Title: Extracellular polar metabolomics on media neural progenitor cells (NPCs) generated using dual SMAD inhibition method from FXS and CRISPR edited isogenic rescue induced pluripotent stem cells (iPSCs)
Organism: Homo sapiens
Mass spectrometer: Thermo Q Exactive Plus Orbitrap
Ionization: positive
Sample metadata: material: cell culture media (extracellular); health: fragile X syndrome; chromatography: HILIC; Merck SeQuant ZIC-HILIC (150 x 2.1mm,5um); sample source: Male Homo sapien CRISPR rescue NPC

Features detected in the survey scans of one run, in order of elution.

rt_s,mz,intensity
49,270.109,4.7e4
49,156.102,4.6e4
49,172.112,4.3e4
51,118.082,1.1e5
51,248.077,7.0e4
51,147.092,6.4e4
51,321.131,5.7e4
51,163.050,5.1e4
51,215.081,4.9e4
51,198.112,4.7e4
51,228.123,4.7e4
51,393.297,4.3e4
52,212.103,6.6e4
52,141.138,5.4e4
52,151.123,3.9e4
54,279.059,5.2e4
54,339.373,4.3e4
55,259.190,6.3e4
55,113.060,6.2e4
55,319.072,5.9e4
55,184.097,5.5e4
55,150.074,4.8e4
56,118.083,9.9e4
56,130.155,9.4e4
56,365.157,7.6e4
56,160.076,5.5e4
56,226.118,4.6e4
58,251.054,5.8e4
58,73.085,4.2e4
58,189.102,4.0e4
59,91.055,3.0e5
61,157.170,9.8e4
62,192.175,1.5e5
62,181.108,7.9e4
62,353.145,6.2e4
62,164.067,6.2e4
62,236.103,4.7e4
64,129.139,5.9e4
64,124.052,5.6e4
65,178.108,4.8e4
